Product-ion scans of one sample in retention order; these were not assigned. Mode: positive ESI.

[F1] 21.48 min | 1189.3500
446.1188 630
577.2197 427
593.0889 279
709.5401 283
737.4563 352
739.5082 707
768.5301 329
776.6666 347
785.7534 426
797.9506 453
835.8383 440
928.5889 340
955.3473 278
957.1783 376
992.7205 396
1049.8359 368
1104.3185 999
1113.4813 291
1129.7844 716
1131.5366 442
1170.8047 295
1171.9469 420

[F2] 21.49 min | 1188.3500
625.2118 207
655.4415 171
660.4144 207
695.5220 168
709.3321 177
727.7641 196
739.4286 237
768.4481 999
851.5319 294
911.5162 394
1012.4109 263
1068.7562 215
1072.5046 895
1073.1193 209
1101.3507 326
1102.4541 383
1103.4293 525
1128.7770 734
1130.2073 490
1130.8892 226
1151.6658 302
1170.8767 420

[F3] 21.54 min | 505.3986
221.1006 100
223.1754 73
281.1024 323
282.0416 414
283.1107 477
343.0217 75
365.1706 95
378.2956 84
379.1938 82
387.0537 127
389.1670 95
417.0524 318
444.1098 96
445.1548 215
469.4379 142
473.1668 81
483.6659 71
487.3596 364
488.3344 424
496.0180 118
497.1140 999
505.3925 836

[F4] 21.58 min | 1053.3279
406.1765 183
541.3561 166
668.8096 258
727.6302 175
753.5179 193
768.5870 221
791.4409 283
794.7305 339
840.0391 200
933.7440 286
935.5691 326
937.6683 403
968.4053 453
993.0131 655
993.7345 999
994.8515 546
995.7621 238
1015.7177 180
1017.6214 453
1020.7177 167
1035.1331 482
1035.9771 444

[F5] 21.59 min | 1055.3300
503.5543 93
696.8869 112
706.9623 164
714.0454 245
751.4251 194
792.7047 254
794.6296 117
819.4552 88
869.5650 186
885.7556 121
921.2990 86
935.5735 108
968.3107 88
970.5554 394
986.3929 109
994.9722 236
997.5338 710
1009.5327 233
1011.5078 107
1022.7899 254
1037.4799 999
1045.3866 187

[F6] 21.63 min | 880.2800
163.0602 47
207.0682 32
237.0791 999
238.0798 264
239.0757 226
311.0981 59

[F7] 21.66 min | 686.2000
147.0656 241
149.0446 346
207.0321 177
221.0842 619
223.0798 201
225.0430 290
266.9984 136
281.0509 227
285.0095 139
341.0173 959
342.0177 548
343.0151 999
355.0696 498
356.0705 278
357.0672 526
359.0281 400
360.0288 243
361.0258 412
402.9818 193
429.0885 198
430.0889 172
431.0867 405

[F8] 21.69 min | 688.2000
147.0657 165
149.0446 232
221.0841 343
222.0849 174
223.0805 290
225.0431 189
341.0174 282
342.0178 357
343.0153 999
344.0153 416
345.0132 407
355.0704 158
356.0699 233
357.0677 488
358.0679 200
359.0633 216
361.0258 424
362.0261 175
363.0230 206
431.0874 277
432.0877 135
433.0842 243

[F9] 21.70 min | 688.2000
341.0591 39
342.0054 40
343.0650 146
344.0872 53
345.0742 65
355.1087 68
356.0695 107
357.0732 202
358.1266 93
359.1073 115
429.0941 184
430.1198 279
431.0965 999
432.0736 603
433.0472 920
447.1566 37
655.2173 35
671.5560 41

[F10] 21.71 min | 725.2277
250.2591 92
264.3141 99
311.2913 108
386.3127 91
525.5353 36
544.4761 424
545.5516 163
546.6515 72
547.4941 35
561.5590 40
562.5637 183
563.6226 70
600.2607 53
601.6924 144
627.6783 49
666.6493 53
681.4857 999
682.5250 476
689.4627 57
707.4565 252
708.5833 131
717.1074 37

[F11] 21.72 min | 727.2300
312.2057 88
482.6973 77
545.6833 85
546.6092 85
593.4725 137
602.7310 269
603.5806 194
609.4800 129
642.3156 160
667.4292 123
668.3594 72
669.5338 276
677.2002 85
682.5624 75
683.5752 354
686.3208 71
690.7034 90
691.5558 277
698.6003 265
709.5759 484
710.5168 999
718.3091 87

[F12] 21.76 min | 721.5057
134.0262 85
167.0982 96
184.0731 999
185.0780 95
236.7324 87
243.9272 80
247.8264 88
433.1854 99
524.9719 103
551.4512 90
578.0898 86
613.3653 104
667.4790 172
709.5401 95

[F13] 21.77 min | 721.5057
184.0613 258
269.0953 108
441.3998 105
465.2391 247
597.5880 156
603.1421 102
636.3771 215
648.1274 103
660.7917 116
661.5903 337
662.5490 211
663.5391 606
664.2032 124
683.3497 103
685.4286 999
686.5306 179
691.5026 142
702.7968 278
703.6064 606
704.4031 758
706.6780 112
712.6835 114

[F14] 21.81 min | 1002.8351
189.0311 43
245.0938 110
246.0999 100
401.2089 34
402.2151 239
701.6787 35
702.6888 999
703.6941 75

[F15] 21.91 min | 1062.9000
702.7432 117
703.7520 362
704.7242 422
1004.0554 212
1004.8824 999

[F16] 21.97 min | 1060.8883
245.0946 76
246.0960 49
281.1500 30
290.2498 32
402.2149 125
403.2178 71
702.6893 523
703.6924 999
862.0963 31

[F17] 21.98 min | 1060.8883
702.6854 279
703.6907 581
1002.8904 142
1003.8287 999

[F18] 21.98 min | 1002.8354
189.0309 37
245.0936 115
246.0999 98
402.2150 227
701.6797 50
702.6885 999

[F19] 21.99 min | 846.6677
146.9819 107
155.1337 41
184.0730 486
197.9556 50
200.0738 43
235.8424 55
272.7222 50
281.9435 44
333.3429 49
420.3141 49
481.1783 47
504.3445 999
506.3610 369
541.0196 44
555.2147 59
620.8317 59
748.7215 43

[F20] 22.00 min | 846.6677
184.0544 34
504.3213 946
505.2167 55
506.4680 394
684.6213 45
758.8545 38
786.7420 76
787.6084 336
788.6728 999
810.6292 357
811.7160 221
816.7330 36
828.7563 84
829.7065 70
846.6602 418

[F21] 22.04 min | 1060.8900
701.7803 59
702.7076 762
1002.1859 149
1002.8516 999

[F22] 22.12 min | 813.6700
184.0467 999
185.0335 247
186.0547 89
754.6425 37
795.6461 323
796.6714 40

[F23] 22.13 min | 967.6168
189.0309 111
241.0622 47
245.0936 316
301.1554 33
337.3101 87
367.3205 346
401.2084 446
667.4692 999

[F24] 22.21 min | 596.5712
297.3530 75
298.0052 109
309.2322 246
313.3614 101
326.2700 91
339.7411 63
358.3071 122
411.2785 123
467.3981 221
479.1808 114
519.4675 68
535.6058 76
536.5092 261
537.4338 99
538.3491 403
552.5435 72
561.3229 193
577.4308 92
578.5815 780
579.5847 999
580.6267 68
590.2104 135

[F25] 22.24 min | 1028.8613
369.1811 47
370.1880 40
482.5025 37
558.2111 74
614.2747 345
615.2804 98
669.6559 68
670.3389 372
670.6622 999
671.3409 112
671.6665 230
914.7531 50
970.8105 97

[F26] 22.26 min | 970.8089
182.0325 38
313.1202 30
314.1265 88
369.1830 101
370.1890 116
482.5070 131
558.2133 183
559.2167 44
614.2759 458
615.2805 126
669.6569 54
670.3413 273
670.6635 999
671.3420 90
671.6673 234

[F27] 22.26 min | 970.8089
614.2881 92
670.0184 359
670.6757 999
913.9315 57
914.7796 212

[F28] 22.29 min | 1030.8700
370.1860 63
482.5043 48
483.5107 32
558.2141 42
559.2158 69
614.2742 213
615.2787 287
615.5976 31
616.2805 120
669.6462 30
670.3385 198
670.6618 511
671.3426 333
671.6655 999
672.3457 134
672.6695 300
915.7538 52
916.7439 32
971.8109 114
972.8148 62

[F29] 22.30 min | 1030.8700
971.0603 180
971.8551 999
972.8144 343

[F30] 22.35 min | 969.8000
182.0322 53
313.1199 41
314.1260 120
369.1825 152
370.1888 151
481.4999 141
482.5061 59
558.2122 265
614.2746 643
615.2811 40
668.6483 49
669.6568 999
670.3380 382
670.6624 442

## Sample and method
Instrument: LTQ Velos ETD
Method: LC-MS/MS lipidomics, positive mode
Run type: pooled QC
Data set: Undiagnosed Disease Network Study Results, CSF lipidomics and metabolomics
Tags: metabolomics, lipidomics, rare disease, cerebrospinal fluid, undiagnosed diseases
